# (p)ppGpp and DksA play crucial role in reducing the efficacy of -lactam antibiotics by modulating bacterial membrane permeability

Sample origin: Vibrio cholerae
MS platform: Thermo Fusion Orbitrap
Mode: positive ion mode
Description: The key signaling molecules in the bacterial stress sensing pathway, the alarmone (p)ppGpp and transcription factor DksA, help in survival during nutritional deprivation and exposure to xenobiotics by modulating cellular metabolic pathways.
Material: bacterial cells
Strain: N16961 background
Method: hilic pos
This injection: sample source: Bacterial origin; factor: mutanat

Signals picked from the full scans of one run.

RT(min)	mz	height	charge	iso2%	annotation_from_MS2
5.30	713.0671	7.6e4	-	-
5.36	360.2130	1.5e5	1	-	C16H30N3O6+
5.36	158.1540	7.7e4	-	-	C9H20NO+
5.41	479.1873	9.5e4	1	-
5.44	112.8958	2.2e5	-	-
5.44	114.8929	7.6e4	-	-
5.47	239.1060	1.0e5	-	-	C8H19N2O4S+
5.50	118.0865	7.2e5	1	-
5.50	72.0810	1.9e5	1	-
5.56	182.0813	4.6e5	1	-	Tyrosine, C9H11NO3 [M+H]+
5.65	116.0707	2.4e6	1	1
5.65	247.0578	4.0e5	1	2
5.65	258.1700	2.5e5	1	-	C13H24NO4+
5.65	346.1973	1.3e5	1	-
5.65	70.0653	1.3e5	-	-
5.65	285.0136	1.1e5	1	9
5.65	322.9696	8.9e4	1	12
5.71	155.9743	2.0e5	1	7
5.71	197.0008	2.0e5	-	-
5.71	199.0012	1.1e5	1	39
5.71	688.1563	8.3e4	1	-	C21H35N7O13P2S [M+H]+
5.71	169.1336	7.2e4	1	-	C9H17N2O+
5.74	140.0020	2.1e5	1	-
5.74	181.0285	1.9e5	1	-
5.74	344.2657	8.4e4	1	-
5.77	136.9403	2.5e5	1	17
5.77	174.1601	1.0e5	-	-	C8H20N3O+
5.77	215.2231	8.0e4	1	-	C11H27N4+
5.80	203.2230	1.3e5	1	-	Spermine, C10H26N4 [M+H]+
5.86	141.1136	4.5e5	1	-	Methenamine, C6H12N4 [M+H]+
5.89	469.2770	1.3e5	1	-
5.89	194.9457	1.2e5	-	-
5.92	194.1176	9.0e4	1	-	C11H16NO2+
5.95	810.1330	2.1e5	1	6	Acetyl-CoA, C23H38N7O17P3S [M+H]+
5.95	261.1445	1.4e5	1	-
5.95	786.1644	1.3e5	1	-
5.95	235.1441	1.1e5	-	-	C13H19N2O2+
5.95	143.0816	8.9e4	-	-
5.95	161.0921	7.4e4	-	-
5.98	923.7118	1.1e5	-	-
6.01	768.1224	2.4e5	1	-	Coenzyme a, C21H36N7O16P3S [M+H]+
6.01	923.4613	9.5e4	2	-
6.01	470.0473	8.5e4	-	-
6.04	719.3093	3.1e5	1	8
6.04	136.0618	1.6e5	-	-	C5H6N5+
6.04	169.1335	8.1e4	-	-	C9H17N2O+
6.07	560.0790	6.0e5	1	-	C15H24N5O14P2+
6.07	90.0551	4.2e5	-	-
6.07	646.0448	1.6e5	-	-
6.07	598.0350	1.5e5	-	-
6.07	247.1288	1.1e5	-	-
6.07	757.2653	1.1e5	1	-
6.07	213.1234	9.7e4	1	-	C10H17N2O3+
6.09	308.0911	4.8e5	1	-
6.09	217.1183	2.8e5	1	-	C9H17N2O4+
6.09	346.0470	2.3e5	-	-
6.09	648.2722	2.2e5	1	-	C26H42N5O14+
6.09	662.9136	1.8e5	2	-
6.09	686.2282	1.1e5	1	-
6.09	257.1244	7.7e4	-	-	C10H17N4O4+
6.12	148.0605	2.1e7	1	1	C5H9NO4 [M+H]+
6.12	130.0500	3.3e6	1	-
6.12	175.0715	2.0e6	1	-
6.12	102.0551	5.0e5	1	-	C4H8NO2+
6.12	84.0446	4.8e5	1	-
6.12	155.9743	4.7e5	-	-
6.12	197.0008	4.7e5	-	-
6.12	570.9167	4.2e5	1	-
6.12	588.9274	2.8e5	-	-
6.12	611.9434	1.6e5	-	-
6.12	243.1088	1.1e5	-	-	C9H15N4O4+
6.12	173.9848	7.3e4	-	-
6.12	149.0575	7.3e4	-	-
6.15	381.0796	5.2e6	1	6
6.15	490.1767	6.5e5	1	-
6.15	365.1055	6.0e5	1	-
6.15	247.0938	1.7e5	1	-	C10H11N6O2+
6.15	120.0656	1.4e5	-	-	C4H10NO3+
6.15	249.1081	1.2e5	-	-
6.15	728.2269	1.1e5	1	-
6.15	332.0755	8.6e4	-	-
6.15	517.0028	7.9e4	-	-
6.18	360.1502	1.5e6	1	2
6.18	348.0705	6.9e5	1	2
6.18	325.1129	2.6e5	1	-
6.18	235.0925	2.4e5	-	-
6.18	189.1346	1.6e5	1	-
6.18	217.0819	1.5e5	-	-
6.18	343.1235	1.5e5	1	-
6.18	173.0921	9.8e4	-	-
6.21	203.1026	3.2e5	-	-
6.21	325.0432	1.3e5	1	-
6.21	145.1336	1.2e5	1	-
6.21	173.0210	1.0e5	-	-
6.24	245.1132	3.5e5	-	-
6.24	217.1295	1.9e5	-	-
6.27	349.0544	3.2e5	1	-
6.27	606.0845	1.0e5	-	-
6.27	247.1289	9.6e4	-	-
6.30	122.0813	3.9e5	1	-
6.30	324.0592	2.4e5	1	-
6.30	428.0368	1.5e5	1	-	C10H16N5O10P2+
6.33	147.0765	1.3e6	1	-	Glutamine, C5H10N2O3 [M+H]+
6.33	364.0653	3.3e5	1	-
6.33	203.1390	1.9e5	1	-	C9H19N2O3+
6.36	298.9929	2.4e5	1	9
6.36	613.1593	1.9e5	1	8
6.36	133.0609	1.7e5	-	-
6.36	556.3216	8.1e4	2	-
6.39	216.0633	1.8e6	1	-
6.39	274.1762	4.5e5	1	-	C12H24N3O4+
6.39	261.0370	3.6e5	1	-
6.39	254.0191	3.5e5	-	-
6.39	243.0265	2.8e5	1	-	C6H12O8P+
6.39	278.0636	2.5e5	1	-	C6H17NO9P+
6.39	198.0526	2.5e5	-	-
6.39	225.0159	1.9e5	1	-	C6H10O7P+
6.39	176.1030	1.7e5	1	-	Citrulline, C6H13N3O3 [M+H]+
6.39	476.0930	1.2e5	-	-
6.39	127.0391	1.0e5	-	-
6.39	514.0489	9.4e4	-	-
6.39	98.9843	7.7e4	-	-
6.42	189.1235	3.1e6	1	1	C8H16N2O3 [M+H]+
6.42	156.0768	3.6e5	1	7	histidine, C6H9N3O2 [M+H]+
6.42	462.2195	2.2e5	1	-
6.42	172.0969	8.0e4	-	-	C8H14NO3+
6.45	216.1708	2.0e6	1	1	C10H22N3O2+
6.48	246.1272	2.2e6	-	-
6.48	175.1078	1.9e5	-	-	C7H15N2O3+
6.48	391.1824	1.6e5	1	-
6.48	248.1229	1.0e5	-	-
6.51	174.8960	1.7e5	-	-
6.54	186.1601	3.0e5	1	-	C9H20N3O+
6.54	290.1711	2.1e5	1	-	C12H24N3O5+
6.54	310.8287	8.4e4	-	-
6.60	131.1180	9.1e6	1	-
6.60	114.0915	1.7e6	1	-	C6H12NO+
6.60	132.1214	5.1e5	1	-
6.60	106.0864	9.0e4	-	-	C4H11NO2 [M+H]+
6.68	117.1024	5.1e5	1	-	C5H13N2O+
6.68	100.0759	3.6e5	1	-	C5H10NO+
6.71	630.1687	1.2e6	1	4	C19H34N7O13P2+
6.71	522.2030	1.1e5	1	-
6.71	193.1434	7.6e4	-	-	C9H21O4+
6.74	261.2425	4.5e5	1	-	C15H33O3+
6.74	668.1244	1.8e5	1	7
6.74	292.2846	1.4e5	1	-	C16H38NO3+
6.74	72.0809	1.0e5	-	-
6.74	135.1016	8.5e4	-	-
6.80	278.2690	1.7e5	-	-
6.80	197.0008	9.6e4	-	-
6.83	275.2583	1.0e6	1	-	C16H35O3+
6.83	462.1467	9.4e4	1	21
6.83	237.0904	8.1e4	1	-	C8H17N2O4S+
6.86	644.1843	9.3e4	-	-
6.92	212.8518	1.2e5	-	-
6.92	232.8418	9.6e4	-	-
6.92	310.9017	8.6e4	-	-
6.95	136.9403	5.4e6	1	14
6.95	234.9173	4.1e6	1	22
6.95	332.8944	2.2e6	1	29
6.95	176.8754	2.1e6	-	-
6.95	290.8837	5.7e5	-	-
6.95	94.9298	5.6e5	-	-
6.95	178.8735	4.8e5	-	-
6.95	430.8712	3.4e5	-	-
6.95	318.8786	3.3e5	-	-
6.95	372.8293	3.2e5	-	-
6.95	112.8958	2.3e5	-	-
6.95	220.9015	2.3e5	-	-
6.95	122.9246	2.0e5	-	-
6.95	313.2140	2.0e5	1	6
6.95	330.8188	1.5e5	-	-
6.95	314.7875	1.3e5	-	-
6.95	528.8483	1.3e5	-	-
6.95	299.1983	1.2e5	1	-
6.95	432.8693	1.2e5	-	-
6.95	274.8523	1.1e5	-	-
6.95	320.8767	9.1e4	-	-
6.95	96.9278	8.7e4	-	-
6.95	308.8498	7.8e4	-	-
6.95	114.8928	7.4e4	-	-
6.98	414.8974	2.4e5	-	-
6.98	274.9097	2.2e5	-	-
6.98	356.8554	1.3e5	-	-
6.98	314.8449	8.3e4	-	-
6.98	454.8324	8.2e4	-	-
6.98	512.8744	7.8e4	-	-
7.01	300.9464	2.9e6	-	-
7.01	218.9433	2.7e6	1	16
7.01	382.9495	1.3e6	-	-
7.01	316.9204	1.2e6	-	-
7.01	144.9275	8.9e5	-	-
7.01	160.9015	8.8e5	-	-
7.01	398.9236	7.1e5	-	-
7.01	120.9663	5.7e5	-	-
7.01	78.9558	1.8e5	-	-
7.04	284.9725	6.1e6	1	7
7.04	366.9756	3.4e6	1	7
7.04	202.9693	2.2e6	-	-
7.04	448.9785	2.2e6	1	6
7.04	530.9815	1.3e6	1	5
7.04	308.9336	7.4e5	-	-
7.04	612.9846	7.2e5	1	-
7.04	390.9366	5.3e5	-	-
7.04	554.9427	5.2e5	-	-
7.04	270.9567	5.1e5	-	-
7.04	472.9397	3.9e5	-	-
7.04	636.9457	3.9e5	-	-
7.04	546.9556	3.8e5	-	-
7.04	718.9486	3.4e5	-	-
7.04	352.9598	2.4e5	-	-
7.04	628.9587	2.4e5	-	-
7.04	434.9629	1.9e5	-	-
7.04	598.9691	1.0e5	-	-
7.04	532.9610	1.0e5	-	-
7.07	694.9877	3.9e5	-	-
7.07	250.9491	3.2e5	-	-
7.07	332.9522	2.4e5	-	-
7.07	575.9766	2.2e5	1	-
7.07	534.9751	2.1e5	-	-
7.07	710.9618	1.6e5	-	-
7.07	540.9480	1.5e5	-	-
7.07	751.9631	1.3e5	-	-
7.07	587.9573	1.2e5	-	-
7.07	516.9663	1.2e5	-	-
7.07	414.9554	1.1e5	-	-
7.07	669.9601	1.1e5	-	-
7.07	792.9646	1.1e5	-	-
7.07	376.9421	9.3e4	-	-
7.07	212.9723	9.2e4	-	-
7.10	172.9797	4.4e5	-	-
7.10	244.9540	3.6e5	-	-
7.10	726.9361	2.7e5	1	-
7.10	105.9957	2.6e5	-	-
7.10	616.9780	1.7e5	-	-
7.10	550.9494	1.7e5	-	-
7.10	578.9614	1.4e5	-	-
7.10	657.9796	1.4e5	-	-
7.10	622.9514	1.4e5	-	-
7.10	227.9912	1.2e5	-	-
7.10	278.9441	1.2e5	-	-
7.10	246.9511	1.2e5	-	-
7.10	786.9577	1.1e5	-	-
7.10	144.9849	9.2e4	-	-
7.10	934.9691	8.2e4	-	-
7.10	596.9275	8.1e4	-	-
7.10	458.9449	7.8e4	-	-
7.10	950.9640	7.2e4	-	-
7.13	254.9828	2.7e6	1	1
7.13	808.9391	2.8e5	1	-
7.13	496.9583	2.1e5	-	-
7.13	408.9602	1.9e5	-	-
7.13	755.9572	1.8e5	-	-
7.13	632.9522	1.7e5	2	-
7.13	490.9632	1.7e5	-	-
7.13	326.9571	1.6e5	-	-
7.13	852.9652	1.4e5	-	-
7.13	796.9586	1.3e5	2	-
7.13	878.9616	1.2e5	-	-
7.13	900.9764	1.1e5	-	-
7.13	777.9706	9.1e4	-	-
7.13	337.9893	7.9e4	-	-
7.15	524.9532	1.9e5	1	-
7.15	591.9511	1.8e5	-	-
7.15	509.9480	1.8e5	-	-
7.15	572.9654	1.7e5	-	-
7.15	654.9682	1.6e5	-	-
7.15	360.9470	1.2e5	-	-
7.15	704.9544	1.2e5	-	-
7.15	390.9940	1.2e5	-	-
7.15	613.9639	9.8e4	-	-
7.15	468.9464	8.1e4	-	-
7.18	186.9954	1.9e7	1	1
7.18	104.9924	1.2e7	-	-
7.18	292.9597	3.0e6	1	-
7.18	538.9689	3.0e6	1	3
7.18	226.9879	2.6e6	-	-
7.18	374.9628	2.5e6	1	2
7.18	456.9658	2.0e6	1	2
7.18	516.9870	4.0e5	1	-
7.18	644.9330	2.5e5	1	-
7.18	472.9971	2.5e5	1	-
7.18	606.9561	2.1e5	-	-
7.18	714.9557	1.9e5	-	-
7.18	673.9539	1.9e5	-	-
7.18	736.9705	1.8e5	-	-
7.18	90.9768	1.8e5	-	-
7.18	442.9503	1.4e5	-	-
7.18	837.9603	1.4e5	-	-
7.18	890.9423	1.2e5	-	-
7.18	531.9610	1.0e5	-	-
7.18	555.9675	9.5e4	1	-
7.18	919.9635	8.5e4	-	-
7.18	756.4592	7.8e4	-	-
7.21	268.9985	3.8e7	1	1
7.21	351.0017	2.0e7	1	2
7.21	418.9890	1.2e6	1	-
7.21	336.9859	1.1e6	-	-
7.21	688.9592	1.9e5	-	-
7.21	770.9621	1.5e5	1	-
7.21	748.0044	1.1e5	-	-
7.24	664.9980	6.7e5	1	3
7.27	582.9950	8.4e5	1	4
7.27	561.4835	8.5e4	-	-
7.30	620.9718	2.5e6	1	4
7.30	702.9747	2.1e6	1	4
7.30	500.9919	9.5e5	1	3
7.30	747.0011	5.1e5	-	-
7.30	642.9848	2.5e5	-	-
7.30	911.0075	2.3e5	1	-
7.30	580.4722	2.0e5	-	-
7.30	662.4751	1.7e5	2	-
7.30	908.4844	1.1e5	-	-
7.30	695.9671	8.9e4	-	-
7.30	643.4868	8.9e4	-	-
7.33	784.9778	1.6e6	1	-
7.33	866.9810	1.1e6	1	-
7.33	579.9704	7.0e5	1	-
7.33	497.9674	6.0e5	-	-
7.33	661.9733	5.8e5	1	-
7.33	948.9844	5.3e5	1	-
7.33	829.0042	3.9e5	1	-
7.33	599.0154	3.6e5	-	-
7.33	539.4706	1.9e5	-	-
7.33	621.4737	1.8e5	-	-
7.33	498.4691	1.5e5	-	-
7.33	818.9734	1.3e5	-	-
7.36	527.4899	7.3e5	1	-
7.36	743.9764	4.5e5	-	-
7.36	435.0089	4.0e5	1	-
7.36	560.9819	3.4e5	1	-
7.36	519.9803	2.4e5	-	-
7.36	766.4911	9.3e4	-	-
7.36	637.9714	7.3e4	2	-
7.39	433.0048	1.8e7	-	-
7.39	515.0079	1.5e7	1	3
7.39	567.9898	2.9e6	1	-
7.39	526.9883	2.9e6	1	-
7.39	485.9867	5.1e5	1	-
7.39	825.9795	3.4e5	-	-
7.39	867.4829	1.3e5	-	-
7.39	602.4849	8.2e4	2	-
7.39	520.4821	7.5e4	-	-
7.39	807.4931	7.4e4	2	-
7.42	598.0140	1.7e6	-	-
7.42	568.4914	8.5e5	-	-
7.42	724.9879	2.4e5	-	-
7.42	806.9909	2.0e5	1	-
7.42	785.4797	2.0e5	-	-
7.42	703.4766	1.9e5	-	-
7.42	993.0107	1.1e5	-	-
7.42	929.9962	1.0e5	2	-
7.42	725.4894	8.7e4	-	-
7.42	590.0030	8.5e4	2	-
7.45	690.9941	1.7e6	-	-
7.45	813.9988	9.0e5	1	-
7.45	650.4944	6.4e5	-	-
7.45	855.5022	2.9e5	1	-
7.45	601.9834	2.8e5	1	-
7.45	744.4783	1.8e5	1	-
7.45	888.9943	1.3e5	-	-
7.45	486.4884	1.3e5	2	-
7.45	267.8299	7.9e4	-	-
7.45	270.1749	7.6e4	-	-
7.47	608.9912	2.1e6	1	-
7.47	609.4929	6.4e5	-	-
7.47	691.4959	6.0e5	-	-
7.47	754.0090	3.4e5	1	-
7.47	683.9864	2.4e5	-	-
7.47	836.0121	2.3e5	-	-
7.47	765.9894	2.0e5	1	-
7.47	847.9928	1.6e5	-	-
7.47	672.5077	9.7e4	2	-
7.50	597.0109	1.1e7	-	-
7.50	843.0195	4.7e6	1	5
7.50	434.0080	2.0e6	-	-
7.50	720.5169	6.8e5	1	-
7.50	672.0058	2.9e5	1	-
7.50	907.9829	2.2e5	-	-
7.50	631.0045	2.2e5	1	-
7.50	877.0138	1.9e5	1	-
7.50	826.4812	1.4e5	2	-
7.50	918.0153	1.4e5	-	-
7.50	795.5121	1.3e5	1	-
7.50	978.5075	1.2e5	1	-
7.50	713.5093	1.1e5	-	-
7.50	684.4880	7.4e4	-	-
7.50	269.0541	7.3e4	-	-
7.53	679.0138	9.2e6	1	4
7.53	761.0167	6.7e6	1	-
7.53	925.0227	2.4e6	1	6
7.53	649.9926	1.9e6	1	-
7.53	802.0180	1.5e6	1	-
7.53	731.9957	1.4e6	1	-
7.53	772.9972	1.2e6	1	-
7.53	884.0214	8.2e5	1	-
7.53	761.5183	6.6e5	1	-
7.53	855.0003	6.5e5	1	-
7.53	679.5153	5.8e5	1	-
